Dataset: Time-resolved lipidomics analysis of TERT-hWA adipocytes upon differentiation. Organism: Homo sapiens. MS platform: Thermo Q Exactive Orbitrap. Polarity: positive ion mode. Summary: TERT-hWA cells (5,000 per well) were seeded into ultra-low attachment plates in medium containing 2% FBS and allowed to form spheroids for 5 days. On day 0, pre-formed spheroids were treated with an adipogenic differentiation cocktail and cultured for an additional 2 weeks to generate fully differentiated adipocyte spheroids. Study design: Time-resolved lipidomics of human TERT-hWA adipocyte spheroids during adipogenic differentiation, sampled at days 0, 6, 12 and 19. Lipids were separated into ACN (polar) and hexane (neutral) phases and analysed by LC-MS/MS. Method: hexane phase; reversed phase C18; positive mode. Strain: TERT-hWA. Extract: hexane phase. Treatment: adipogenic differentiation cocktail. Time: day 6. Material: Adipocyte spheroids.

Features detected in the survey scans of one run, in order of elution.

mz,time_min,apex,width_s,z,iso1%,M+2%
553.1986,23.99,4.0e4,21,-,-,-
385.1545,24.04,5.3e4,138,-,-,-
274.1647,24.04,5.1e4,65,-,-,-
497.8317,24.04,4.1e4,54,-,-,-
385.2925,24.08,4.6e4,57,-,-,-
965.8524,24.13,1.3e5,27,1,66,-
271.0332,24.13,8.2e4,241,-,-,-
328.2484,24.13,3.8e4,32,-,-,-
538.1453,24.17,4.1e4,16,-,-,-
260.1496,24.17,4.0e4,41,-,-,-
363.3109,24.17,3.9e4,22,-,-,-
485.3598,24.22,3.9e4,24,-,-,-
310.9134,24.26,4.6e4,22,-,-,-
476.4190,24.26,4.5e4,41,-,-,-
773.2761,24.31,5.0e4,51,-,-,-
378.2131,24.31,4.5e4,16,-,-,-
300.2171,24.35,4.8e4,99,-,-,-
285.9650,24.35,4.8e4,84,-,-,-
304.3003,24.35,4.0e4,14,-,-,-
297.1689,24.35,3.7e4,27,-,-,-
934.8815,24.40,1.0e5,19,1,69,-
939.8357,24.40,5.6e4,11,-,-,-
308.9407,24.40,4.0e4,35,-,-,-
699.7974,24.40,3.9e4,43,-,-,-
507.8602,24.44,4.7e4,110,-,-,-
276.1195,24.44,3.6e4,19,-,-,-
316.2122,24.49,4.6e4,21,-,-,-
680.8672,24.49,4.1e4,27,-,-,-
787.8426,24.49,3.6e4,22,-,-,-
365.9197,24.53,5.7e4,24,-,-,-
283.1756,24.58,5.4e4,56,-,-,-
291.8719,24.58,5.0e4,140,-,-,-
456.2308,24.58,4.6e4,16,-,-,-
315.1498,24.62,5.0e4,48,-,-,-
832.2423,24.62,4.1e4,38,-,-,-
585.3766,24.62,3.9e4,40,-,-,-
258.2069,24.62,3.7e4,32,-,-,-
309.1315,24.62,3.6e4,32,-,-,-
368.2649,24.67,4.6e4,129,-,-,-
308.2073,24.71,4.6e4,35,-,-,-
672.7785,24.71,4.4e4,13,-,-,-
399.1787,24.71,4.3e4,30,-,-,-
298.2461,24.76,4.4e4,53,-,-,-
777.8136,24.80,5.6e4,58,-,-,-
256.0625,24.80,4.9e4,21,-,-,-
908.8654,24.85,9.3e4,27,1,52,-
409.9184,24.85,4.1e4,16,-,-,-
421.8892,24.85,4.1e4,32,-,-,-
257.2116,24.85,3.9e4,16,-,-,-
896.7994,24.89,5.8e4,77,-,-,-
297.2793,24.89,4.2e4,53,-,-,-
454.2936,24.93,4.9e4,201,-,-,-
324.2381,24.93,3.4e4,19,-,-,-
672.5267,24.98,4.1e4,43,-,-,-
702.5375,24.98,4.0e4,29,-,-,-
988.9283,25.02,1.6e5,19,1,66,-
320.2435,25.02,4.8e4,109,-,-,-
674.7754,25.02,4.5e4,40,-,-,-
993.8836,25.07,8.3e4,19,1,68,-
320.8717,25.07,3.9e4,21,-,-,-
583.3783,25.11,5.0e4,24,-,-,-
281.2111,25.15,4.3e4,58,-,-,-
338.3419,25.15,4.3e4,16,-,-,-
277.9107,25.15,3.8e4,21,-,-,-
280.1757,25.15,3.7e4,29,-,-,-
311.1842,25.20,4.8e4,19,-,-,-
368.4257,25.20,4.7e4,99,-,-,-
310.9133,25.20,4.6e4,16,-,-,-
385.1541,25.20,4.3e4,24,-,-,-
498.4009,25.20,3.8e4,21,-,-,-
266.1967,25.20,3.7e4,27,-,-,-
264.9287,25.24,4.6e4,56,-,-,-
290.1603,25.24,4.3e4,16,-,-,-
488.3954,25.24,4.1e4,24,-,-,-
410.9403,25.24,3.6e4,32,-,-,-
311.2203,25.29,4.3e4,66,-,-,-
258.2069,25.29,3.6e4,13,-,-,-
962.9129,25.33,6.3e4,16,1,69,-
553.1987,25.33,4.5e4,29,-,-,-
701.2560,25.33,4.1e4,42,-,-,-
429.8441,25.38,5.5e4,280,-,-,-
432.2814,25.38,5.1e4,40,-,-,-
612.8797,25.42,8.3e4,219,-,-,-
571.4358,25.42,4.9e4,169,-,-,-
317.1361,25.42,4.5e4,48,-,-,-
309.1680,25.42,4.3e4,40,-,-,-
538.1454,25.42,3.7e4,21,-,-,-
300.1138,25.42,3.6e4,21,-,-,-
320.3163,25.46,7.0e4,714,-,-,-
361.8563,25.46,4.6e4,50,-,-,-
752.7915,25.51,6.0e4,125,-,-,-
504.8490,25.51,5.9e4,265,-,-,-
736.5440,25.51,5.2e4,112,-,-,-
363.3112,25.51,4.2e4,56,-,-,-
389.2545,25.51,3.8e4,24,-,-,-
263.9356,25.55,5.1e4,69,-,-,-
289.1779,25.55,4.6e4,96,-,-,-
497.8311,25.55,4.6e4,26,-,-,-
305.1725,25.55,4.2e4,37,-,-,-
421.8888,25.55,4.1e4,24,-,-,-
